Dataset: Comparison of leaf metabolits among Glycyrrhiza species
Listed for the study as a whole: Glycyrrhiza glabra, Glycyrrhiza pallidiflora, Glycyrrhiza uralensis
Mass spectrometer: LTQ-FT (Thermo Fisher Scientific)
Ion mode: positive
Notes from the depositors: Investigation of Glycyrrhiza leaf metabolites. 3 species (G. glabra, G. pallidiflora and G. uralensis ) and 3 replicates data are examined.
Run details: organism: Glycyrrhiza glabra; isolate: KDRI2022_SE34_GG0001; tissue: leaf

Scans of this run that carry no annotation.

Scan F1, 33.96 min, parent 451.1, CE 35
245.0 = 7.69, 287.1 = 35.86, 289.1 = 66.70, 293.3 = 9.58, 307.0 = 34.45, 329.1 = 10.43, 347.1 = 71.19, 365.3 = 14.00, 389.1 = 52.10, 391.2 = 31.32, 395.3 = 11.82, 405.2 = 11.91, 407.2 = 36.94, 421.2 = 10.72, 427.1 = 10.52, 433.2 = 100.00, 436.2 = 9.36, 442.0 = 14.93

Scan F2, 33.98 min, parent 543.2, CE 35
277.3 = 3.07, 295.2 = 5.46, 455.3 = 13.65, 457.4 = 13.28, 463.3 = 4.20, 481.4 = 19.09, 499.3 = 99.80, 507.3 = 42.80, 525.2 = 100.00

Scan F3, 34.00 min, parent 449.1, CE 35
287.1 = 100.00

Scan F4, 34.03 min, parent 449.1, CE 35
287.1 = 100.00

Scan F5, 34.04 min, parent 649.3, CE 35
325.2 = 2.09, 365.1 = 3.42, 421.2 = 2.32, 443.3 = 16.05, 487.2 = 100.00, 488.3 = 3.64, 605.3 = 40.80, 631.3 = 5.21

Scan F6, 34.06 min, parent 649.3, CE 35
325.3 = 2.06, 365.1 = 3.27, 421.3 = 2.24, 443.3 = 17.22, 487.3 = 100.00, 488.4 = 3.85, 605.3 = 42.97, 606.4 = 2.28, 631.3 = 5.20

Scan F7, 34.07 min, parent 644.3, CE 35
447.2 = 30.57, 451.2 = 21.31, 452.0 = 10.83, 464.0 = 12.56, 465.2 = 17.66, 469.2 = 72.85, 483.2 = 76.51, 499.2 = 13.66, 511.0 = 14.42, 555.2 = 24.12, 599.7 = 17.48, 600.4 = 60.11, 601.3 = 24.91, 608.7 = 23.84, 609.4 = 47.27, 615.3 = 100.00, 626.3 = 78.47, 627.2 = 86.82

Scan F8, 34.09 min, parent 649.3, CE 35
347.2 = 2.53, 365.3 = 3.40, 421.2 = 2.26, 443.3 = 15.83, 487.3 = 100.00, 488.3 = 4.07, 605.3 = 41.19, 631.3 = 5.51

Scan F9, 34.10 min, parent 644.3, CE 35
285.2 = 15.78, 447.3 = 35.72, 451.2 = 9.59, 465.0 = 15.66, 469.1 = 67.87, 483.2 = 13.49, 511.3 = 16.32, 523.1 = 8.35, 558.2 = 10.84, 563.1 = 8.18, 582.3 = 20.18, 600.2 = 100.00, 601.5 = 9.56, 608.4 = 12.25, 609.2 = 91.36, 615.2 = 77.10, 626.3 = 62.26, 627.3 = 75.54

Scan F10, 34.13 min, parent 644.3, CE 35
285.2 = 7.50, 428.9 = 6.65, 447.2 = 20.86, 451.3 = 11.87, 464.4 = 7.29, 468.5 = 7.01, 469.2 = 78.86, 483.3 = 13.71, 511.3 = 9.66, 571.9 = 7.93, 582.4 = 12.36, 600.2 = 78.96, 601.2 = 15.55, 606.3 = 9.56, 609.1 = 72.22, 615.2 = 100.00, 626.2 = 42.58, 627.2 = 82.86

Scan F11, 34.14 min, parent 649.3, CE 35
347.2 = 2.02, 365.2 = 3.71, 421.3 = 2.35, 443.3 = 16.60, 487.3 = 100.00, 488.2 = 4.64, 605.3 = 39.36, 606.4 = 2.70, 631.3 = 4.30

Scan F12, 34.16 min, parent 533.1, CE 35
285.1 = 100.00

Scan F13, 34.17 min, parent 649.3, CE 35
325.3 = 2.28, 347.1 = 2.35, 365.1 = 3.53, 421.3 = 2.29, 443.3 = 17.11, 487.3 = 100.00, 488.4 = 3.76, 605.3 = 40.31, 606.4 = 2.49, 631.3 = 5.13

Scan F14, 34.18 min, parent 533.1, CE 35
285.1 = 100.00

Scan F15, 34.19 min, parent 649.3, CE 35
347.2 = 2.44, 365.3 = 2.83, 421.2 = 2.19, 443.2 = 17.25, 487.3 = 100.00, 488.4 = 3.04, 605.3 = 41.60, 606.3 = 2.04, 631.3 = 5.52

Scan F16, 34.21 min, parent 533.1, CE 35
285.1 = 100.00

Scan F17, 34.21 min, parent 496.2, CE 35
231.2 = 5.08, 255.1 = 35.94, 273.1 = 23.06, 297.1 = 21.90, 321.1 = 7.50, 339.1 = 9.88, 425.0 = 21.30, 443.0 = 64.40, 461.1 = 16.26, 478.9 = 100.00

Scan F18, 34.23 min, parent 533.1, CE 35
285.1 = 100.00

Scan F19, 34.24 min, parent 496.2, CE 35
231.1 = 5.00, 255.1 = 38.99, 273.1 = 26.15, 297.1 = 20.98, 321.1 = 8.06, 339.2 = 11.29, 407.1 = 2.18, 425.0 = 21.95, 443.0 = 71.53, 461.1 = 17.58, 478.3 = 9.74, 479.0 = 100.00

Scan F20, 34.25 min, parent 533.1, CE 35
285.1 = 100.00

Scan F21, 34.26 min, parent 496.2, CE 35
231.2 = 5.77, 255.1 = 35.08, 273.1 = 26.29, 297.1 = 22.30, 321.1 = 7.53, 339.2 = 10.02, 407.1 = 3.00, 425.0 = 21.83, 443.0 = 67.43, 461.1 = 16.60, 478.9 = 100.00

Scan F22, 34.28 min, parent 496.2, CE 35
231.1 = 5.92, 255.1 = 36.43, 273.1 = 26.03, 297.1 = 22.05, 321.2 = 7.01, 339.1 = 10.88, 407.1 = 2.40, 425.0 = 23.74, 443.0 = 71.63, 461.1 = 19.36, 478.4 = 10.68, 479.0 = 100.00

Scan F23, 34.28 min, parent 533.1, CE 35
285.1 = 100.00

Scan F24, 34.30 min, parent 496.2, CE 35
231.2 = 8.28, 255.1 = 34.50, 273.1 = 23.74, 297.1 = 22.57, 321.2 = 6.36, 339.2 = 10.36, 407.2 = 2.72, 425.0 = 20.10, 443.0 = 67.72, 461.0 = 15.49, 478.9 = 100.00

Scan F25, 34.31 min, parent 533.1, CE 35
285.1 = 100.00

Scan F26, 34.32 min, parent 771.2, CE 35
505.0 = 2.90, 523.3 = 3.08, 529.0 = 2.74, 533.1 = 3.45, 547.1 = 16.76, 564.9 = 4.66, 592.2 = 4.47, 601.2 = 2.91, 608.2 = 5.23, 609.3 = 3.94, 613.1 = 9.44, 631.1 = 3.43, 685.4 = 12.85, 717.0 = 6.46, 726.4 = 4.21, 727.4 = 7.86, 735.0 = 71.97, 753.0 = 100.00

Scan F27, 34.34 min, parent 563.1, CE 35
315.1 = 100.00

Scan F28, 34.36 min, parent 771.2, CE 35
547.0 = 11.22, 560.2 = 8.17, 561.2 = 3.11, 565.0 = 5.15, 583.1 = 2.95, 590.2 = 5.69, 591.2 = 4.80, 592.2 = 16.38, 593.3 = 2.99, 608.2 = 6.51, 609.2 = 4.07, 613.1 = 10.47, 685.5 = 7.09, 717.1 = 8.12, 726.3 = 3.72, 727.3 = 6.18, 735.0 = 69.53, 752.9 = 100.00

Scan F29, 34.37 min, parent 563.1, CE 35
315.1 = 100.00

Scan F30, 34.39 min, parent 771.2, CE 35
547.1 = 16.47, 559.3 = 6.57, 560.2 = 21.51, 565.0 = 6.92, 590.2 = 13.93, 591.2 = 14.79, 592.2 = 36.96, 593.2 = 10.57, 608.3 = 24.68, 609.4 = 18.90, 613.1 = 7.97, 685.4 = 13.81, 717.0 = 10.51, 727.3 = 9.01, 735.0 = 79.64, 740.3 = 7.66, 752.5 = 35.18, 753.2 = 100.00

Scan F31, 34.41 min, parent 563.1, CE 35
315.2 = 100.00

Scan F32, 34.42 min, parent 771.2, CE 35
271.1 = 18.41, 433.2 = 15.17, 547.0 = 16.54, 559.4 = 13.49, 560.2 = 22.83, 567.2 = 14.01, 590.2 = 17.72, 591.3 = 23.50, 592.3 = 43.16, 593.4 = 22.29, 608.2 = 47.12, 609.2 = 54.25, 685.3 = 27.73, 727.4 = 14.01, 735.0 = 90.67, 740.2 = 13.55, 752.4 = 51.81, 753.1 = 100.00

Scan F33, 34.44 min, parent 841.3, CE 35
287.2 = 100.00, 431.0 = 10.33, 533.1 = 82.57, 601.3 = 45.00, 603.1 = 16.82, 605.2 = 13.01, 631.3 = 20.08, 678.2 = 19.13, 679.3 = 36.52, 695.0 = 68.16, 766.6 = 11.75, 791.1 = 18.35, 796.4 = 18.08, 797.3 = 59.13, 808.4 = 17.27, 809.3 = 35.38, 822.4 = 44.65, 823.3 = 63.18

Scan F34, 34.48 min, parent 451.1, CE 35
287.3 = 38.70, 288.4 = 29.52, 289.2 = 100.00, 307.2 = 12.37, 319.0 = 11.20, 331.3 = 10.12, 355.3 = 6.78, 370.3 = 6.40, 384.8 = 5.84, 389.2 = 61.91, 391.1 = 27.54, 393.2 = 6.55, 405.0 = 8.11, 407.3 = 38.04, 408.8 = 6.55, 415.0 = 11.74, 422.9 = 6.79, 433.2 = 77.05

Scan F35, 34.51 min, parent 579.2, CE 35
271.0 = 100.00, 313.2 = 2.37, 367.2 = 4.85, 415.2 = 2.74, 416.8 = 3.53, 433.1 = 27.20

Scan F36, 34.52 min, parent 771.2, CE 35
365.2 = 2.01, 407.1 = 2.85, 511.1 = 2.48, 529.1 = 13.00, 547.0 = 23.10, 565.0 = 14.81, 571.2 = 8.73, 595.1 = 3.41, 613.2 = 10.53, 699.1 = 6.74, 717.0 = 21.63, 735.0 = 100.00, 753.0 = 79.25

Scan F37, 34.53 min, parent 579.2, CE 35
271.1 = 100.00, 415.1 = 2.50, 416.9 = 2.53, 433.0 = 20.80

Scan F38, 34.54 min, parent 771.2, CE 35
407.2 = 2.50, 511.1 = 2.05, 529.1 = 13.23, 547.0 = 25.46, 565.1 = 14.23, 571.0 = 9.80, 595.1 = 3.40, 613.0 = 11.23, 699.0 = 6.68, 717.1 = 23.39, 735.1 = 100.00, 753.0 = 76.37

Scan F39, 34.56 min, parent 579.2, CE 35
271.1 = 100.00, 433.0 = 19.36

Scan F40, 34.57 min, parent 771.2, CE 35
365.2 = 2.31, 407.1 = 2.52, 511.1 = 2.22, 529.0 = 12.85, 547.1 = 23.17, 565.1 = 14.55, 571.1 = 8.97, 595.1 = 3.54, 613.0 = 9.55, 699.1 = 7.52, 717.1 = 21.69, 735.1 = 100.00, 752.9 = 81.05

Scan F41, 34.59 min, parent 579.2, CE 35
271.1 = 100.00, 367.3 = 2.10, 415.2 = 2.21, 416.8 = 3.28, 433.1 = 21.95

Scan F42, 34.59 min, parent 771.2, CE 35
407.1 = 2.87, 511.1 = 2.18, 529.1 = 13.37, 547.0 = 24.54, 565.0 = 14.98, 571.1 = 10.00, 595.1 = 3.18, 613.1 = 11.22, 699.1 = 8.58, 717.0 = 20.79, 735.1 = 100.00, 752.9 = 78.71

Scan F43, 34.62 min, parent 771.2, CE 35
365.2 = 2.17, 407.1 = 3.32, 511.1 = 2.35, 529.0 = 12.72, 547.1 = 22.49, 565.0 = 13.76, 571.1 = 9.86, 595.2 = 3.05, 613.1 = 10.21, 699.0 = 7.15, 717.1 = 21.55, 735.0 = 100.00, 753.0 = 76.17

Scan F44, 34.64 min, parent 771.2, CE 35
365.2 = 2.16, 407.2 = 2.80, 511.1 = 2.13, 529.1 = 12.55, 547.1 = 22.90, 565.0 = 14.16, 571.2 = 11.99, 595.2 = 2.99, 613.0 = 9.95, 699.1 = 7.95, 717.1 = 25.59, 735.0 = 100.00, 753.0 = 85.69

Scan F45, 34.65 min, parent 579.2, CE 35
195.1 = 15.44, 271.1 = 88.62, 335.3 = 12.26, 367.2 = 100.00, 397.5 = 4.42, 415.1 = 3.57, 416.9 = 8.00, 418.2 = 10.73, 432.9 = 19.52, 448.2 = 16.32, 475.1 = 7.58, 497.4 = 3.69, 521.2 = 4.66, 535.2 = 8.29, 543.3 = 5.45, 547.4 = 27.39, 561.2 = 10.11, 570.6 = 4.91

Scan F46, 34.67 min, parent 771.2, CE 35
407.2 = 2.04, 511.1 = 2.27, 529.0 = 12.83, 547.1 = 21.15, 565.0 = 13.65, 571.0 = 8.11, 595.3 = 3.68, 608.3 = 2.07, 609.3 = 2.08, 613.1 = 9.83, 685.5 = 3.19, 699.0 = 7.73, 717.1 = 19.71, 727.3 = 2.26, 735.1 = 100.00, 753.0 = 82.32

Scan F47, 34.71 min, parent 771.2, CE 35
271.2 = 14.59, 433.2 = 14.69, 523.3 = 6.07, 529.1 = 12.31, 547.1 = 17.32, 564.9 = 15.56, 571.1 = 11.13, 609.2 = 11.54, 613.0 = 11.84, 685.4 = 11.43, 699.1 = 7.84, 717.1 = 22.89, 727.4 = 9.16, 735.0 = 100.00, 738.1 = 11.41, 739.3 = 4.80, 752.3 = 16.77, 753.1 = 77.29

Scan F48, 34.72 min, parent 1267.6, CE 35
447.1 = 9.53, 789.3 = 7.93, 813.3 = 10.54, 840.9 = 8.82, 959.3 = 27.32, 973.4 = 11.15, 1061.6 = 12.74, 1087.5 = 13.83, 1105.5 = 17.03, 1111.7 = 10.28, 1148.7 = 10.81, 1160.1 = 11.38, 1179.1 = 18.03, 1205.6 = 8.17, 1222.8 = 11.72, 1223.5 = 100.00, 1231.4 = 29.25, 1249.3 = 37.52

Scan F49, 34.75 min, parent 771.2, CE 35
271.1 = 100.00, 433.1 = 86.62, 523.2 = 16.87, 529.1 = 11.18, 547.1 = 15.64, 564.9 = 10.52, 571.0 = 7.70, 609.2 = 18.92, 631.1 = 7.97, 685.6 = 16.24, 717.1 = 17.20, 720.2 = 11.44, 727.4 = 18.27, 735.2 = 68.31, 738.2 = 38.99, 739.2 = 14.15, 752.4 = 40.45, 753.2 = 66.65

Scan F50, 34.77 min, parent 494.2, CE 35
297.2 = 100.00, 332.4 = 3.27, 339.1 = 2.04, 363.2 = 5.83, 405.1 = 4.03, 423.0 = 4.66, 441.2 = 4.10, 451.2 = 3.52, 458.8 = 15.44, 476.3 = 3.05

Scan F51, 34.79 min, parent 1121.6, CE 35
455.3 = 8.14, 765.6 = 7.32, 798.6 = 7.31, 836.4 = 7.24, 863.5 = 11.41, 873.4 = 20.43, 958.6 = 18.20, 959.4 = 82.37, 960.2 = 12.21, 994.8 = 8.12, 1007.6 = 24.01, 1008.8 = 15.75, 1015.5 = 9.63, 1033.1 = 12.45, 1035.3 = 8.75, 1077.4 = 100.00, 1089.5 = 9.98, 1103.2 = 46.22

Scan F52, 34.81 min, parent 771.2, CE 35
271.1 = 100.00, 321.2 = 6.03, 339.1 = 15.44, 433.2 = 50.93, 523.4 = 8.01, 547.1 = 7.29, 595.4 = 9.25, 609.1 = 31.27, 631.2 = 5.69, 685.5 = 13.48, 717.1 = 7.33, 720.1 = 6.48, 727.4 = 15.33, 735.1 = 32.59, 738.3 = 23.00, 739.2 = 11.16, 752.4 = 11.22, 753.2 = 40.38

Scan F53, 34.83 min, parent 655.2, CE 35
413.1 = 2.88, 431.1 = 12.83, 449.2 = 8.41, 455.1 = 4.03, 497.2 = 7.15, 505.1 = 3.99, 517.1 = 7.79, 529.0 = 3.20, 547.1 = 5.38, 565.0 = 3.10, 571.2 = 10.38, 583.2 = 4.00, 601.1 = 14.44, 619.1 = 100.00, 637.0 = 71.19

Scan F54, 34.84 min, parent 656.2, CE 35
384.2 = 2.91, 431.3 = 4.93, 432.2 = 11.60, 449.0 = 3.42, 450.1 = 6.90, 493.2 = 8.52, 498.2 = 5.65, 506.0 = 3.29, 518.2 = 6.85, 527.3 = 24.24, 530.1 = 3.60, 548.1 = 6.00, 572.1 = 9.94, 584.1 = 7.33, 602.0 = 18.57, 619.6 = 12.63, 620.2 = 100.00, 638.0 = 84.52

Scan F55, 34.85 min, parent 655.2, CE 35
413.1 = 3.57, 431.2 = 12.88, 449.1 = 7.43, 455.1 = 3.27, 497.2 = 7.17, 505.0 = 3.67, 517.1 = 7.61, 529.1 = 3.54, 547.1 = 5.62, 565.1 = 2.38, 571.1 = 10.25, 583.2 = 4.68, 601.1 = 14.05, 619.1 = 100.00, 637.0 = 68.36

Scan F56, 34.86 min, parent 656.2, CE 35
414.2 = 2.36, 431.1 = 2.71, 432.1 = 10.87, 450.1 = 5.42, 456.1 = 3.26, 493.2 = 2.53, 498.2 = 6.31, 506.1 = 2.94, 518.1 = 7.62, 527.2 = 9.45, 530.1 = 2.98, 548.0 = 5.31, 566.1 = 2.26, 572.1 = 8.41, 584.2 = 6.34, 602.2 = 13.60, 620.1 = 100.00, 638.0 = 68.80

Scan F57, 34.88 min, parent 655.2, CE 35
413.1 = 2.98, 431.1 = 12.99, 449.0 = 7.90, 455.2 = 3.90, 497.1 = 7.35, 505.0 = 3.57, 517.2 = 7.71, 529.1 = 3.11, 547.1 = 5.45, 565.1 = 2.85, 571.1 = 9.78, 583.1 = 5.03, 601.2 = 13.77, 619.1 = 100.00, 637.0 = 66.36

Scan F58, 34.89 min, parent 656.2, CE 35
431.1 = 4.00, 432.2 = 10.16, 450.2 = 4.85, 456.1 = 2.48, 498.1 = 6.49, 517.5 = 3.11, 518.3 = 3.86, 527.3 = 7.42, 548.1 = 3.25, 566.1 = 2.71, 572.2 = 8.80, 584.1 = 4.40, 602.1 = 12.67, 620.1 = 100.00, 638.0 = 69.87

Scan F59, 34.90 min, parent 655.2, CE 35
413.1 = 2.09, 431.1 = 13.16, 449.1 = 7.04, 455.2 = 3.49, 497.1 = 7.60, 505.1 = 2.91, 517.1 = 6.66, 529.0 = 3.28, 547.1 = 5.11, 564.9 = 3.18, 571.1 = 9.40, 583.2 = 5.35, 601.1 = 13.77, 619.1 = 100.00, 637.0 = 66.65

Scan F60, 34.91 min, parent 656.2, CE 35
431.1 = 4.55, 432.1 = 10.16, 450.0 = 5.23, 456.2 = 2.63, 497.3 = 2.09, 498.2 = 7.07, 506.1 = 3.91, 518.1 = 6.19, 527.3 = 4.06, 530.1 = 3.65, 547.4 = 2.12, 548.2 = 4.78, 566.1 = 2.69, 572.2 = 6.90, 584.1 = 3.11, 602.1 = 15.09, 620.1 = 100.00, 638.1 = 74.46

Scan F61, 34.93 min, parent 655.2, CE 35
413.1 = 3.04, 431.2 = 12.79, 449.1 = 7.12, 455.1 = 4.43, 497.2 = 8.39, 505.2 = 3.21, 517.2 = 6.84, 529.0 = 2.93, 547.1 = 4.56, 565.0 = 2.75, 571.2 = 9.33, 583.2 = 4.39, 601.0 = 13.81, 619.1 = 100.00, 637.0 = 69.24

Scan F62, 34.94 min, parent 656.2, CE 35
432.1 = 9.85, 449.3 = 2.53, 450.2 = 6.32, 455.1 = 2.39, 456.2 = 2.77, 493.2 = 2.32, 498.2 = 5.84, 517.4 = 2.34, 518.1 = 8.15, 527.3 = 7.09, 530.2 = 4.66, 548.2 = 4.83, 565.7 = 2.26, 572.1 = 11.82, 584.2 = 4.93, 602.0 = 14.34, 620.0 = 100.00, 638.1 = 66.99

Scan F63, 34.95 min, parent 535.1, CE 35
287.1 = 100.00, 329.2 = 2.95, 517.2 = 4.19

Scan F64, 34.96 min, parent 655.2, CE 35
383.3 = 2.13, 413.1 = 2.68, 431.2 = 11.38, 449.1 = 6.10, 455.2 = 4.25, 497.0 = 6.73, 505.2 = 4.14, 517.2 = 7.18, 529.0 = 2.51, 547.1 = 4.02, 565.0 = 2.98, 571.2 = 9.00, 583.1 = 5.27, 601.1 = 13.13, 619.0 = 100.00, 637.0 = 73.78

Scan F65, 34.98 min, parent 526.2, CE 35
151.1 = 2.23, 161.1 = 4.16, 261.2 = 2.78, 285.1 = 96.09, 303.2 = 59.86, 327.2 = 37.40, 351.2 = 17.18, 369.1 = 12.30, 437.1 = 10.10, 455.0 = 38.33, 472.5 = 7.86, 473.1 = 71.78, 491.0 = 35.33, 508.3 = 7.17, 509.0 = 100.00

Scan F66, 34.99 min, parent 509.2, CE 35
151.1 = 5.72, 161.1 = 7.95, 285.1 = 100.00, 303.2 = 54.05, 327.2 = 24.11, 351.1 = 12.85, 369.2 = 12.72, 437.2 = 12.38, 455.0 = 34.03, 473.0 = 73.58, 490.5 = 3.37, 491.1 = 21.95

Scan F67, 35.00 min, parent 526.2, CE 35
151.1 = 2.66, 161.1 = 3.65, 261.1 = 2.32, 285.1 = 100.00, 303.2 = 54.64, 327.2 = 35.52, 351.2 = 13.54, 369.2 = 11.90, 437.1 = 12.74, 455.1 = 40.04, 472.5 = 4.44, 473.1 = 68.85, 491.0 = 35.86, 508.9 = 99.27

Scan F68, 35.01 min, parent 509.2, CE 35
151.1 = 6.23, 161.1 = 5.78, 285.1 = 100.00, 303.1 = 55.66, 327.2 = 25.56, 351.1 = 13.68, 369.2 = 13.44, 437.2 = 11.48, 455.0 = 31.69, 472.5 = 4.90, 473.1 = 64.70, 491.0 = 27.39

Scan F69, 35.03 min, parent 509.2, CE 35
151.1 = 5.62, 161.1 = 7.21, 285.1 = 100.00, 303.1 = 50.20, 327.1 = 25.98, 351.1 = 14.16, 369.2 = 14.56, 437.2 = 14.45, 455.1 = 33.28, 473.0 = 70.61, 491.0 = 26.42

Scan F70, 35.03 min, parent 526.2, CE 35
151.1 = 2.07, 161.1 = 3.99, 261.1 = 2.59, 285.2 = 98.73, 297.2 = 2.06, 303.1 = 60.35, 327.2 = 34.74, 351.1 = 17.94, 369.2 = 11.71, 437.2 = 12.43, 455.1 = 38.82, 473.1 = 90.67, 491.0 = 39.26, 508.4 = 10.41, 509.1 = 100.00

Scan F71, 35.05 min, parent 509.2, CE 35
151.1 = 5.41, 161.2 = 7.98, 285.1 = 100.00, 303.2 = 54.88, 327.1 = 24.68, 351.2 = 14.94, 369.2 = 13.21, 437.1 = 13.07, 455.1 = 33.72, 473.0 = 74.07, 491.0 = 28.69

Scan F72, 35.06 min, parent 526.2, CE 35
151.2 = 2.26, 161.1 = 3.57, 261.2 = 2.57, 285.1 = 91.75, 303.1 = 53.22, 327.2 = 33.50, 351.2 = 15.52, 369.2 = 11.33, 437.2 = 12.40, 455.0 = 36.79, 473.0 = 81.05, 490.5 = 5.22, 491.1 = 30.30, 509.0 = 100.00

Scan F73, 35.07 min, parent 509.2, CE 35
151.1 = 4.53, 161.1 = 8.27, 285.2 = 100.00, 303.1 = 52.73, 327.2 = 31.76, 351.2 = 15.33, 369.2 = 15.30, 395.3 = 2.76, 413.1 = 6.14, 437.1 = 16.02, 455.0 = 33.20, 473.0 = 79.25, 491.0 = 26.54

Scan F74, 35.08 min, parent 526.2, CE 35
151.2 = 2.51, 161.1 = 3.30, 261.1 = 5.55, 285.2 = 100.00, 303.1 = 58.40, 327.2 = 31.84, 351.1 = 17.57, 369.1 = 11.78, 437.2 = 11.39, 455.1 = 32.71, 473.0 = 78.66, 490.9 = 35.89, 508.6 = 21.09, 509.2 = 84.62
